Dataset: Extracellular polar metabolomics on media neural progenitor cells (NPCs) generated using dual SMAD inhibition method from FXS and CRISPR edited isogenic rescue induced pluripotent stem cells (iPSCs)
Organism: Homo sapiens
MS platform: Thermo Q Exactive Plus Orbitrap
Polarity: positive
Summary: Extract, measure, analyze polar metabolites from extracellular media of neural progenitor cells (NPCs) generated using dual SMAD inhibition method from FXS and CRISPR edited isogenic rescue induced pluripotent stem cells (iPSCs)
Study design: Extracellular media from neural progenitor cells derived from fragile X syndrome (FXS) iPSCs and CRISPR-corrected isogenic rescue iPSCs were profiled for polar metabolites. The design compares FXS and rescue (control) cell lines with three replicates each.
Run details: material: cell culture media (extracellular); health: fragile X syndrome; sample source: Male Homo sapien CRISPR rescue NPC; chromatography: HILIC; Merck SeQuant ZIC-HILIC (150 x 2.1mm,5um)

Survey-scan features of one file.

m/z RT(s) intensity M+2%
409.183 91 8.2e4 -
453.209 91 8.1e4 -
136.066 91 7.3e4 -
150.055 91 7.3e4 -
136.056 91 7.3e4 -
251.054 91 7.1e4 -
116.090 91 6.9e4 -
244.083 91 6.0e4 -
222.149 91 5.9e4 -
444.123 91 5.8e4 -
227.139 91 5.0e4 -
205.108 91 4.7e4 -
208.022 92 1.2e5 -
178.133 92 1.1e5 -
210.196 92 8.0e4 -
174.102 92 5.6e4 -
224.103 92 5.1e4 -
141.138 94 7.0e4 -
673.340 94 6.5e4 -
196.097 94 4.8e4 -
113.090 94 4.6e4 -
150.128 95 8.7e4 -
160.076 95 5.6e4 -
193.002 95 5.2e4 -
339.373 95 5.0e4 -
118.091 97 1.2e5 -
178.129 97 8.7e4 -
172.112 97 6.7e4 -
234.185 97 4.2e4 -
198.149 98 9.8e4 -
158.040 98 6.9e4 -
85.040 98 5.9e4 -
196.133 98 5.7e4 -
99.075 98 4.1e4 -
147.076 100 5.2e4 -
259.190 100 5.1e4 -
178.131 101 9.4e4 -
278.065 101 5.5e4 -
182.165 101 5.3e4 -
199.217 103 1.6e5 -
178.115 103 1.1e5 -
118.082 103 1.0e5 -
117.066 103 6.0e4 -
176.071 103 5.7e4 -
129.139 103 5.3e4 -
147.080 103 5.3e4 -
123.067 103 5.3e4 -
424.363 103 5.0e4 -
150.091 103 4.8e4 -
476.306 103 4.8e4 -
186.076 104 5.8e4 -
160.967 104 5.2e4 -
182.190 105 8.9e4 -
112.112 105 6.9e4 -
208.133 105 6.3e4 -
122.096 105 5.7e4 -
177.139 105 5.2e4 -
339.311 107 1.1e5 -
178.116 107 8.9e4 -
124.052 107 5.1e4 -
212.139 107 4.8e4 -
290.189 108 1.6e5 -
211.180 108 1.5e5 -
207.087 108 6.6e4 -
154.072 108 6.6e4 -
200.058 108 4.6e4 -
434.780 110 1.5e5 -
350.206 110 1.4e5 -
628.195 110 8.6e4 -
371.101 111 1.0e5 -
223.064 111 8.8e4 -
702.212 111 8.2e4 -
468.389 111 4.8e4 -
293.191 114 4.5e5 -
487.268 114 3.9e5 -
752.516 114 3.2e5 -
796.542 114 2.3e5 -
300.199 114 1.9e5 -
420.332 114 1.6e5 -
753.489 114 1.5e5 -
840.569 114 1.4e5 -
641.366 114 1.2e5 -
685.393 114 9.3e4 -
399.251 114 8.2e4 -
421.317 116 3.8e5 -
494.370 116 3.8e5 -
400.305 116 2.6e5 -
781.507 116 1.4e5 -
272.222 116 1.1e5 -
769.500 116 1.1e5 -
682.443 116 1.0e5 -
171.138 116 8.4e4 -
119.086 117 1.7e5 -
732.477 117 1.6e5 -
712.463 117 1.5e5 -
713.132 117 1.3e5 -
733.565 117 1.2e5 -
756.491 117 1.2e5 -
724.467 117 1.0e5 -
356.279 117 9.6e4 -
714.466 118 2.2e5 -
715.467 118 1.7e5 -
710.466 118 1.5e5 -
704.460 118 1.5e5 -
716.466 118 1.5e5 -
725.474 118 1.5e5 -
724.386 118 1.4e5 -
736.394 118 1.3e5 -
760.496 118 1.3e5 -
749.396 118 1.2e5 -
726.391 118 1.1e5 -
746.488 118 1.1e5 -
793.515 118 1.1e5 -
749.488 118 1.1e5 -
692.370 118 1.1e5 -
722.927 118 9.9e4 -
756.222 118 7.8e4 -
267.123 120 2.5e5 -
121.065 120 2.2e5 -
720.469 120 2.2e5 52
764.496 120 1.9e5 -
709.463 120 1.6e5 -
721.633 120 1.5e5 -
634.401 120 1.3e5 -
740.482 120 1.3e5 -
749.578 120 1.2e5 -
708.376 120 1.1e5 -
710.548 120 1.0e5 -
729.656 120 1.0e5 -
776.505 120 1.0e5 -
714.216 120 1.0e5 -
712.376 120 1.0e5 -
719.385 120 9.8e4 -
720.628 120 9.4e4 -
699.456 120 9.4e4 -
785.509 120 8.5e4 -
735.477 120 8.2e4 -
674.441 120 7.9e4 -
546.349 120 6.7e4 -
243.183 121 4.0e5 -
737.480 121 2.1e5 -
711.464 121 2.0e5 -
716.553 121 1.5e5 -
730.144 121 1.2e5 -
723.973 121 1.1e5 -
316.212 121 1.0e5 -
759.495 121 1.0e5 -
728.976 121 9.7e4 -
768.498 121 9.6e4 -
711.799 121 9.2e4 -
784.414 121 7.4e4 -
734.840 121 7.4e4 -
701.040 121 6.9e4 -
736.476 123 1.9e5 -
742.482 123 1.9e5 -
693.455 123 1.8e5 -
741.395 123 1.7e5 -
708.461 123 1.7e5 -
761.496 123 1.6e5 -
719.467 123 1.5e5 -
747.485 123 1.5e5 -
744.399 123 1.5e5 -
809.523 123 1.3e5 -
733.477 123 1.3e5 -
753.578 123 1.3e5 -
718.469 123 1.3e5 -
763.495 123 1.1e5 -
721.561 123 1.0e5 -
730.393 123 1.0e5 -
777.506 123 9.3e4 -
743.981 123 9.1e4 -
789.510 123 7.8e4 -
760.581 123 7.8e4 -
757.159 123 7.7e4 -
741.934 123 6.1e4 -
729.474 124 1.6e5 -
701.459 124 1.2e5 -
676.443 124 9.6e4 -
700.457 124 9.2e4 -
109.101 124 9.1e4 -
697.454 124 8.7e4 -
734.979 124 8.0e4 -
766.949 124 7.2e4 -
729.055 124 7.2e4 -
240.180 126 2.1e5 -
728.475 126 1.7e5 -
765.497 126 1.5e5 -
748.486 126 1.5e5 -
332.279 126 1.2e5 -
113.060 126 1.1e5 -
711.717 126 8.1e4 -
796.416 126 7.9e4 -
111.081 126 7.8e4 -
752.488 127 1.1e5 -
741.481 127 1.1e5 -
555.353 127 9.7e4 -
756.495 127 9.6e4 -
740.388 127 8.5e4 -
95.086 127 7.7e4 -
465.285 129 2.2e5 -
487.298 129 1.5e5 -
700.956 129 1.1e5 -
511.327 129 1.1e5 -
121.101 129 9.3e4 -
709.383 129 8.6e4 -
443.272 130 2.9e5 -
399.246 130 2.8e5 -
401.261 130 1.8e5 -
423.274 130 1.6e5 -
379.248 130 1.1e5 -
772.503 130 8.9e4 -
773.500 130 8.0e4 -
190.126 130 6.1e4 -
652.410 132 4.0e5 -
736.432 132 3.5e5 -
123.081 132 3.4e5 -
421.259 132 2.9e5 -
780.457 132 2.3e5 -
586.362 132 2.2e5 -
601.037 132 1.9e5 -
377.232 132 1.5e5 -
467.301 132 1.5e5 -
740.462 132 1.4e5 -
445.288 132 1.4e5 -
824.484 132 1.4e5 -
724.472 132 1.3e5 -
615.713 132 1.1e5 -
621.393 132 9.3e4 -
681.444 132 9.3e4 -
115.076 132 7.6e4 -
200.164 132 7.5e4 -
368.719 132 7.1e4 -
782.472 133 4.8e5 -
542.336 133 3.7e5 -
527.660 133 3.3e5 -
258.242 133 2.8e5 -
696.436 133 2.8e5 -
804.486 133 2.4e5 -
826.498 133 2.2e5 -
360.201 133 1.3e5 -
848.512 133 1.1e5 -
753.492 133 1.0e5 -
870.525 133 9.6e4 -
704.536 133 9.6e4 -
271.177 133 8.9e4 -
557.011 134 3.3e5 -
512.985 134 2.7e5 -
272.258 134 2.1e5 -
230.248 134 1.7e5 -
498.309 134 1.4e5 -
97.065 134 1.3e5 -
228.196 134 1.2e5 -
720.378 134 7.3e4 -
516.301 136 4.6e5 -
540.330 136 4.2e5 -
571.686 136 2.2e5 -
630.722 136 9.5e4 -
472.275 137 3.3e5 -
244.190 137 3.1e5 -
518.317 137 3.0e5 -
496.303 137 1.5e5 -
343.295 139 4.2e5 -
304.248 139 2.0e5 -
165.031 139 1.8e5 -
224.074 139 1.5e5 -
190.089 139 1.0e5 -
265.111 139 8.9e4 -
156.138 139 7.6e4 -
335.130 139 7.0e4 -
428.248 140 1.6e5 -
462.212 140 8.9e4 -
174.112 140 8.7e4 -
327.201 142 3.0e5 -
142.086 142 1.2e5 -
209.095 142 7.5e4 -
383.217 142 6.7e4 -
221.169 143 3.9e5 -
212.164 143 1.3e5 -
261.121 143 8.6e4 -
116.071 144 4.2e5 -
306.263 144 2.7e5 -
229.154 144 9.0e4 -
643.404 144 8.5e4 -
665.417 144 6.5e4 -
263.081 144 5.7e4 -
215.978 146 2.1e5 -
256.175 146 1.7e5 -
186.112 146 1.0e5 -
192.159 146 9.9e4 -
163.123 146 9.3e4 -
259.942 146 9.2e4 -
222.112 146 7.6e4 -
402.211 147 1.5e5 -
489.314 147 1.4e5 -
459.284 147 8.8e4 -
278.247 147 8.4e4 -
313.175 147 7.8e4 -
167.101 147 7.0e4 -
255.243 147 6.5e4 -
154.086 147 6.4e4 -
204.138 149 1.5e5 -
576.358 149 8.2e4 -
120.081 149 7.1e4 -
261.087 149 6.7e4 -
635.891 149 5.6e4 -
370.206 150 2.7e5 -
192.138 150 2.7e5 -
114.087 150 1.8e5 -
114.095 150 1.7e5 -
296.135 150 1.1e5 -
593.356 150 9.6e4 -
159.113 152 4.3e5 -
636.379 152 2.3e5 -
680.405 152 1.8e5 -
488.270 152 1.3e5 -
444.279 152 1.0e5 -
576.322 152 9.6e4 -
569.350 152 8.3e4 -
222.116 152 7.4e4 -
562.306 152 7.1e4 -
709.947 152 6.9e4 -
164.067 152 6.4e4 -
548.327 153 3.3e5 -
144.048 153 3.3e5 -
155.118 153 2.2e5 -
96.081 153 1.6e5 -
217.999 153 1.4e5 -
502.285 153 1.3e5 -
272.185 153 1.1e5 -
146.165 153 1.1e5 -
621.391 153 1.0e5 -
768.458 153 9.0e4 -
481.298 153 8.9e4 -
532.332 153 8.9e4 -
590.337 153 8.6e4 -
154.053 153 8.6e4 -
94.065 153 8.1e4 -
213.159 153 8.1e4 -
118.091 153 8.1e4 -
177.112 153 7.9e4 -
591.364 153 7.7e4 -
171.076 153 6.5e4 -
118.065 155 2.8e5 -
592.353 155 2.4e5 -
136.021 155 1.8e5 -
458.259 155 1.6e5 -
577.366 155 1.4e5 -
373.226 155 1.4e5 -
533.340 155 1.2e5 -
532.296 155 1.2e5 -
115.088 155 1.2e5 -
546.311 155 1.0e5 -
226.012 155 8.9e4 -
97.065 155 8.2e4 -
437.272 155 6.6e4 -
657.402 155 6.6e4 -
200.237 155 6.0e4 -
856.510 155 5.9e4 -
118.123 155 5.3e4 -
525.230 156 1.9e5 -
400.217 156 1.9e5 -
701.334 156 1.3e5 -
724.430 156 1.3e5 -
488.306 156 1.1e5 -
614.446 156 9.3e4 -
518.280 156 9.1e4 -
503.311 156 9.0e4 -
741.467 156 7.6e4 -
828.514 156 6.6e4 -
461.278 157 1.3e5 -
227.175 157 1.2e5 -
599.379 157 9.9e4 -
525.324 157 9.6e4 -
634.363 157 8.0e4 -
89.071 157 5.8e4 -
172.097 159 1.7e5 -
128.953 159 1.6e5 -
657.308 159 1.2e5 -
400.254 159 9.8e4 -
267.144 160 3.1e5 -
613.282 160 1.3e5 -
505.304 160 1.1e5 -
122.086 160 8.6e4 -
637.383 160 7.7e4 -
630.317 160 6.8e4 -
133.076 162 1.8e5 -
311.169 162 1.4e5 -
431.267 162 7.9e4 -
355.195 162 7.2e4 -
247.166 163 4.8e5 -
203.175 163 8.1e4 -
147.055 163 5.4e4 -
138.091 165 3.4e5 -
119.085 165 8.5e4 -
162.058 165 7.7e4 -
156.077 165 5.9e4 -
197.128 165 5.2e4 -
182.165 165 4.9e4 -
534.311 166 1.6e5 -
546.487 166 1.2e5 -
